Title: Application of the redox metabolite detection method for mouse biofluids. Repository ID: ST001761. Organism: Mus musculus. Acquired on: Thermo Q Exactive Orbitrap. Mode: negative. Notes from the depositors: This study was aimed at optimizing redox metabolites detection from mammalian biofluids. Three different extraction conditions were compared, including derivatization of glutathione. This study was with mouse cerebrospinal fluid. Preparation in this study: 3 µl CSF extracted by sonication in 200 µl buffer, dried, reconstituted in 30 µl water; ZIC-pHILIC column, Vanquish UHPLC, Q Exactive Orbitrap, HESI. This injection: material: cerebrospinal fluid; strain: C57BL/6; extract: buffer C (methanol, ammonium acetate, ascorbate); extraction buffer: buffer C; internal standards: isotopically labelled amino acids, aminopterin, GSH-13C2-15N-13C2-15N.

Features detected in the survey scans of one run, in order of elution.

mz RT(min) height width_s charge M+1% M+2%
206.031 6.67 2.4e4 11 - - -
244.066 6.67 2.3e4 12 - - -
159.103 6.67 2.2e4 29 - - -
304.989 6.67 1.9e4 11 - - -
222.098 6.69 2.7e4 18 - - -
199.134 6.69 2.6e4 17 - - -
111.045 6.69 2.2e4 59 - - -
201.113 6.69 2.0e4 9 - - -
127.999 6.69 1.9e4 9 - - -
256.046 6.69 1.8e4 12 - - -
96.977 6.72 1.0e5 23 - - -
80.965 6.72 9.7e4 44 - - -
423.040 6.72 3.8e4 24 - - -
305.212 6.72 3.1e4 24 - - -
173.118 6.72 2.6e4 6 - - -
149.061 6.72 2.5e4 47 - - -
297.244 6.72 2.2e4 14 - - -
125.061 6.72 1.8e4 11 - - -
387.019 6.74 1.2e5 21 - - -
93.019 6.74 3.5e4 6 - - -
134.047 6.74 2.5e4 11 - - -
159.030 6.74 2.1e4 8 - - -
166.023 6.74 2.1e4 27 - - -
244.986 6.74 1.9e4 5 - - -
224.083 6.77 3.9e4 17 - - -
275.002 6.77 2.8e4 5 - - -
635.013 6.77 1.9e4 9 - - -
343.029 6.79 1.5e5 19 1 16 -
293.997 6.79 7.5e4 21 - - -
361.039 6.79 5.8e4 15 - - -
173.026 6.79 4.6e4 14 - - -
149.097 6.79 4.3e4 95 - - -
185.007 6.79 3.1e4 14 - - -
275.022 6.79 3.0e4 13 - - -
833.050 6.79 3.0e4 11 - - -
251.004 6.79 2.4e4 9 - - -
94.984 6.79 2.4e4 14 - - -
502.980 6.79 2.2e4 9 - - -
262.153 6.79 2.1e4 17 - - -
164.056 6.79 2.0e4 9 - - -
619.040 6.81 9.9e4 11 1 21 -
421.003 6.81 3.9e4 12 - - -
281.028 6.82 8.5e4 17 - - -
217.016 6.82 5.5e4 20 - - -
425.004 6.82 4.7e4 9 - - -
509.002 6.82 3.2e4 12 - - -
326.997 6.82 2.4e4 3 - - -
163.076 6.82 1.7e4 8 - - -
641.022 6.84 1.9e4 12 - - -
427.011 6.84 6.6e4 15 - - -
102.056 6.84 5.0e4 154 - - -
93.001 6.84 4.3e4 96 - - -
448.993 6.84 3.1e4 12 - - -
365.011 6.84 3.0e4 14 - - -
153.031 6.84 2.8e4 24 - - -
134.047 6.84 2.6e4 11 - - -
627.026 6.84 2.4e4 10 - - -
151.077 6.84 2.2e4 26 - - -
371.975 6.84 1.9e4 26 - - -
406.993 6.84 1.8e4 9 - - -
191.032 6.87 3.4e4 11 - - -
404.045 6.87 2.5e4 18 - - -
183.139 6.87 2.4e4 6 - - -
601.027 6.87 2.1e4 15 - - -
141.017 6.87 2.0e4 6 - - -
139.077 6.87 2.0e4 20 - - -
113.996 6.87 1.9e4 11 - - -
113.097 6.87 1.9e4 17 - - -
123.008 6.87 1.7e4 8 - - -
221.155 6.87 1.7e4 17 - - -
252.994 6.89 6.7e4 26 - - -
235.121 6.89 4.1e4 62 - - -
223.134 6.89 2.2e4 9 - - -
261.006 6.89 2.1e4 15 - - -
216.071 6.89 1.9e4 15 - - -
141.019 6.89 1.8e4 11 - - -
244.985 6.89 1.7e4 8 - - -
97.030 6.89 1.7e4 27 - - -
151.026 6.92 7.3e4 15 - - -
318.966 6.92 3.3e4 18 - - -
408.060 6.92 3.0e4 6 - - -
234.984 6.92 2.5e4 11 - - -
366.990 6.92 2.5e4 14 - - -
125.097 6.92 2.0e4 39 - - -
388.972 6.92 1.9e4 21 - - -
125.036 6.92 1.9e4 21 - - -
372.971 6.94 6.6e4 24 - - -
304.068 6.94 3.2e4 13 - - -
283.256 6.94 1.7e4 12 - - -
96.977 6.97 1.0e5 6 - - -
392.048 6.97 2.4e4 6 - - -
121.041 6.97 2.1e4 32 - - -
173.046 6.97 2.0e4 6 - - -
233.191 6.97 2.0e4 15 - - -
112.040 6.97 2.0e4 9 - - -
295.994 6.97 1.9e4 6 - - -
313.079 6.97 1.7e4 12 - - -
152.996 6.99 7.5e4 17 - - -
294.179 6.99 2.6e4 13 - - -
151.076 6.99 2.2e4 51 - - -
146.018 6.99 1.9e4 12 - - -
163.077 6.99 1.7e4 11 - - -
187.098 7.02 7.9e4 18 - - -
228.932 7.02 4.3e4 27 - - -
154.999 7.02 2.9e4 32 - - -
173.057 7.02 2.5e4 12 - - -
104.035 7.02 2.1e4 15 - - -
244.046 7.04 3.9e4 17 - - -
408.059 7.04 2.9e4 8 - - -
232.925 7.04 2.3e4 6 - - -
201.113 7.04 2.2e4 51 - - -
109.029 7.04 1.7e4 8 - - -
409.044 7.07 1.4e5 3 - - -
116.072 7.07 1.0e5 21 - - -
217.016 7.07 3.3e4 6 - - -
125.024 7.07 2.6e4 9 - - -
129.014 7.07 2.4e4 21 - - -
216.015 7.07 1.8e4 20 - - -
394.953 7.07 1.7e4 15 - - -
152.981 7.09 1.1e5 74 - - -
96.977 7.09 9.6e4 6 - - -
199.098 7.09 2.9e4 42 - - -
134.047 7.09 2.5e4 14 - - -
221.182 7.09 2.4e4 8 - - -
184.968 7.09 2.4e4 11 - - -
348.029 7.09 2.0e4 14 - - -
222.915 7.09 1.8e4 7 - - -
122.968 7.12 5.5e4 41 - - -
215.020 7.12 4.1e4 15 - - -
162.960 7.12 4.1e4 21 - - -
198.954 7.12 3.7e4 57 - - -
178.096 7.12 3.1e4 41 - - -
157.051 7.12 2.9e4 26 - - -
275.041 7.12 2.8e4 12 - - -
96.970 7.12 2.2e4 27 - - -
140.978 7.15 4.8e4 54 - - -
154.087 7.15 4.5e4 151 - - -
159.066 7.15 3.3e4 51 - - -
94.984 7.15 2.5e4 8 - - -
166.023 7.15 2.3e4 14 - - -
144.975 7.15 2.3e4 36 - - -
255.019 7.15 2.2e4 12 - - -
220.936 7.15 2.2e4 15 - - -
125.061 7.15 2.2e4 29 - - -
165.077 7.15 1.9e4 17 - - -
173.046 7.15 1.8e4 8 - - -
236.005 7.17 4.9e4 18 - - -
192.973 7.17 4.1e4 35 - - -
258.921 7.17 3.9e4 8 - - -
298.937 7.17 2.2e4 8 - - -
125.900 7.17 2.1e4 15 - - -
347.026 7.20 1.0e5 27 - - -
159.030 7.20 7.5e4 20 - - -
171.066 7.20 5.1e4 98 - - -
228.993 7.20 4.5e4 17 - - -
265.056 7.20 2.9e4 18 - - -
143.035 7.20 2.6e4 32 - - -
123.045 7.20 2.0e4 15 - - -
146.018 7.20 1.7e4 9 - - -
172.958 7.22 8.8e4 81 - - -
72.993 7.22 4.4e4 57 - - -
137.967 7.22 3.4e4 59 - - -
156.943 7.22 3.3e4 51 - - -
206.950 7.22 3.2e4 33 - - -
96.985 7.22 3.2e4 97 - - -
332.063 7.22 3.2e4 6 - - -
131.071 7.22 2.7e4 86 - - -
169.098 7.22 2.5e4 65 - - -
167.038 7.22 2.4e4 42 - - -
236.174 7.22 2.2e4 13 - - -
427.054 7.22 1.9e4 3 - - -
408.060 7.25 3.1e4 5 - - -
276.932 7.25 1.9e4 9 - - -
188.939 7.27 5.4e4 38 - - -
153.092 7.27 3.0e4 38 - - -
258.945 7.27 2.3e4 23 - - -
123.009 7.27 2.0e4 26 - - -
100.988 7.27 1.8e4 15 - - -
141.019 7.27 1.8e4 6 - - -
169.087 7.30 4.2e4 36 - - -
105.936 7.30 2.9e4 23 - - -
187.061 7.30 2.7e4 20 - - -
279.036 7.30 2.4e4 14 - - -
240.059 7.30 2.1e4 6 - - -
298.156 7.30 1.8e4 3 - - -
221.118 7.32 1.9e4 21 - - -
289.987 7.32 1.9e4 11 - - -
391.033 7.35 1.3e5 3 1 19 -
305.032 7.35 1.1e5 12 - - -
124.991 7.35 7.7e4 6 - - -
409.044 7.35 6.4e4 4 - - -
390.049 7.35 4.8e4 3 - - -
122.968 7.35 4.7e4 26 - - -
408.060 7.35 4.5e4 3 - - -
420.040 7.35 4.5e4 21 - - -
304.036 7.35 3.5e4 4 - - -
174.041 7.35 2.8e4 17 - - -
164.057 7.35 2.7e4 11 - - -
149.061 7.35 2.6e4 6 - - -
435.051 7.35 1.7e4 17 - - -
200.017 7.37 5.0e4 17 - - -
218.036 7.37 4.4e4 14 - - -
208.035 7.37 3.8e4 20 - - -
127.040 7.37 3.6e4 87 - - -
111.045 7.37 2.8e4 42 - - -
265.164 7.37 2.4e4 5 - - -
96.009 7.37 1.9e4 6 - - -
100.988 7.37 1.8e4 12 - - -
96.970 7.40 2.2e4 11 - - -
114.056 7.40 2.0e4 6 - - -
112.999 7.40 1.9e4 9 - - -
142.015 7.40 1.8e4 18 - - -
120.070 7.42 1.7e5 17 - - -
228.013 7.42 1.3e5 21 - - -
96.977 7.42 1.0e5 20 - - -
320.043 7.42 7.3e4 12 - - -
134.046 7.42 5.0e4 27 - - -
220.147 7.42 3.9e4 12 - - -
208.993 7.42 3.7e4 18 - - -
319.047 7.42 2.8e4 12 - - -
358.040 7.42 2.6e4 9 - - -
249.171 7.42 2.3e4 8 - - -
222.915 7.42 1.9e4 8 - - -
197.097 7.42 1.8e4 6 - - -
215.067 7.45 7.8e4 18 - - -
161.046 7.45 4.0e4 95 - - -
221.182 7.45 3.5e4 15 - - -
241.145 7.45 3.1e4 30 - - -
163.113 7.45 2.4e4 84 - - -
181.070 7.45 2.2e4 11 - - -
166.023 7.45 2.0e4 12 - - -
94.030 7.45 1.9e4 12 - - -
177.041 7.45 1.8e4 14 - - -
381.017 7.45 1.7e4 12 - - -
406.044 7.47 7.4e4 17 1 15 -
162.041 7.47 1.6e5 36 - - -
151.061 7.47 1.2e5 21 - - -
419.056 7.47 5.1e4 13 1 26 53
310.004 7.47 2.0e4 18 - - -
380.048 7.47 1.7e4 24 - - -
233.030 7.50 4.5e4 18 - - -
398.058 7.50 4.5e4 18 - - -
294.009 7.50 2.2e4 18 - - -
366.085 7.50 2.1e4 11 - - -
207.139 7.50 2.0e4 17 - - -
160.025 7.50 1.7e4 9 - - -
212.076 7.52 3.5e4 27 - - -
405.048 7.52 3.2e4 14 - - -
189.091 7.52 2.9e4 12 - - -
132.030 7.52 2.6e4 26 - - -
125.024 7.52 2.2e4 17 - - -
220.936 7.52 1.8e4 5 - - -
136.974 7.52 1.7e4 15 - - -
180.067 7.55 1.6e5 20 - - -
249.150 7.55 6.8e4 154 - - -
169.087 7.55 4.1e4 17 - - -
88.040 7.55 3.3e4 86 - - -
616.088 7.55 2.1e4 11 - - -
305.984 7.55 2.0e4 14 - - -
141.019 7.55 1.7e4 9 - - -
342.045 7.57 3.7e4 14 - - -
107.050 7.57 4.5e4 39 - - -
372.971 7.57 4.5e4 15 - - -
191.989 7.57 3.7e4 20 - - -
365.037 7.57 3.7e4 17 - - -
154.947 7.57 2.9e4 48 - - -
94.993 7.57 2.8e4 84 - - -
197.155 7.57 2.3e4 21 - - -
116.983 7.57 2.1e4 14 - - -
77.970 7.57 2.1e4 60 - - -
350.054 7.57 1.8e4 8 - - -
617.072 7.57 1.8e4 15 - - -
123.009 7.57 1.7e4 12 - - -
364.052 7.59 4.4e4 12 1 29 -
390.982 7.59 2.8e4 14 - - -
403.061 7.60 1.5e5 14 1 16 -
171.030 7.60 1.0e5 20 - - -
259.046 7.60 7.3e4 18 - - -
382.063 7.60 6.7e4 15 - - -
404.045 7.60 5.6e4 20 - - -
172.025 7.60 5.3e4 33 - - -
86.025 7.60 5.2e4 27 - - -
273.947 7.60 4.9e4 14 - - -
93.019 7.60 4.3e4 56 - - -
330.047 7.60 3.9e4 20 - - -
409.044 7.60 2.8e4 12 - - -
212.018 7.60 2.7e4 27 - - -
313.004 7.60 2.5e4 8 - - -
114.936 7.60 2.3e4 32 - - -
100.988 7.60 2.2e4 11 - - -
86.000 7.60 2.0e4 18 - - -
381.032 7.60 1.8e4 14 - - -
422.056 7.60 1.8e4 18 - - -
221.118 7.60 1.7e4 8 - - -
402.029 7.60 1.7e4 8 - - -
164.057 7.60 1.7e4 12 - - -
131.018 7.62 6.9e4 26 - - -
386.034 7.62 5.7e4 18 1 16 -
305.000 7.62 4.3e4 15 - - -
408.059 7.62 3.4e4 8 - - -
169.850 7.62 2.9e4 12 - - -
243.051 7.62 2.4e4 12 - - -
123.056 7.62 2.0e4 24 - - -
151.997 7.65 1.4e5 20 - - -
191.039 7.65 9.7e4 29 - - -
234.062 7.65 3.6e4 13 - - -
224.763 7.65 3.4e4 17 - - -
199.134 7.65 2.5e4 56 - - -
288.957 7.65 2.4e4 13 - - -
325.018 7.65 2.3e4 5 - - -
165.997 7.65 2.1e4 21 - - -
167.852 7.65 2.1e4 6 - - -
189.052 7.67 3.7e4 33 - - -
337.041 7.67 2.4e4 6 - - -
211.134 7.67 2.4e4 26 - - -
326.983 7.67 2.1e4 12 - - -
94.984 7.67 1.9e4 8 - - -
251.165 7.67 1.9e4 9 - - -
166.015 7.67 1.7e4 6 - - -
116.960 7.70 4.6e4 89 - - -
142.917 7.70 4.6e4 14 - - -
222.765 7.70 4.5e4 15 - - -
271.960 7.70 3.8e4 8 - - -
269.962 7.70 3.5e4 10 - - -
140.919 7.70 3.5e4 18 - - -
254.933 7.70 2.9e4 17 - - -
164.981 7.70 2.7e4 18 - - -
134.047 7.70 2.5e4 11 - - -
192.040 7.70 2.4e4 17 - - -
220.767 7.70 2.1e4 6 - - -
192.103 7.70 1.8e4 6 - - -
163.044 7.70 1.7e4 8 - - -
227.129 7.70 1.7e4 11 - - -
287.052 7.72 2.0e4 14 - - -
223.028 7.72 1.0e5 101 - - -
163.017 7.72 8.9e4 8 - - -
145.123 7.72 5.3e4 95 - - -
169.087 7.72 5.0e4 17 - - -
201.041 7.72 4.4e4 23 - - -
344.976 7.72 4.0e4 12 - - -
252.935 7.72 3.6e4 9 - - -
234.000 7.72 3.5e4 7 - - -
589.076 7.72 2.9e4 8 - - -
392.045 7.72 2.7e4 14 - - -
112.040 7.72 2.1e4 30 - - -
224.940 7.72 2.1e4 5 - - -
348.055 7.72 2.0e4 11 - - -
159.103 7.72 1.9e4 9 - - -
290.954 7.72 1.8e4 11 - - -
359.024 7.74 7.7e4 9 1 18 -
92.022 7.75 6.5e4 148 - - -
264.933 7.75 5.1e4 18 - - -
121.041 7.75 3.0e4 38 - - -
163.077 7.75 2.6e4 26 - - -
77.970 7.75 2.2e4 8 - - -
94.030 7.75 1.7e4 9 - - -
166.041 7.77 4.3e4 146 - - -
183.103 7.77 3.1e4 18 - - -
128.983 7.77 2.8e4 23 - - -
141.019 7.77 2.6e4 9 - - -
199.098 7.77 2.5e4 11 - - -
434.009 7.77 2.5e4 5 - - -
139.077 7.77 1.9e4 6 - - -
372.079 7.77 1.7e4 11 - - -
163.017 7.80 1.5e5 5 - - -
74.991 7.80 9.1e4 151 - - -
96.977 7.80 9.0e4 5 - - -
562.065 7.80 5.5e4 9 1 23 -
141.017 7.80 4.5e4 11 - - -
149.010 7.80 3.8e4 94 - - -
294.083 7.80 3.2e4 20 - - -
105.056 7.80 2.8e4 14 - - -
140.035 7.80 1.7e4 9 - - -
154.999 7.82 1.1e5 14 - - -
185.007 7.82 8.2e4 18 - - -
266.931 7.82 5.2e4 11 - - -
124.988 7.82 4.9e4 17 - - -
127.076 7.82 3.8e4 152 - - -
162.969 7.82 2.7e4 6 - - -
748.084 7.82 2.3e4 6 - - -
240.059 7.82 1.9e4 8 - - -
362.054 7.84 6.6e4 12 - - -
247.994 7.84 4.6e4 9 - - -
249.991 7.84 2.3e4 6 - - -
331.054 7.85 1.5e5 12 - - -
189.004 7.85 1.4e5 30 - - -
381.048 7.85 1.1e5 17 - - -
163.034 7.85 9.9e4 21 - - -
362.987 7.85 9.2e4 12 - - -
446.991 7.85 7.6e4 14 - - -
103.007 7.85 6.8e4 15 - - -
102.999 7.85 6.5e4 12 - - -
266.002 7.85 5.9e4 15 - - -
178.815 7.85 5.3e4 12 - - -
345.027 7.85 4.9e4 18 - - -
536.056 7.85 4.9e4 15 - - -
335.064 7.85 4.6e4 11 - - -
357.025 7.85 4.1e4 12 - - -
380.052 7.85 3.6e4 8 - - -
370.016 7.85 3.5e4 12 - - -
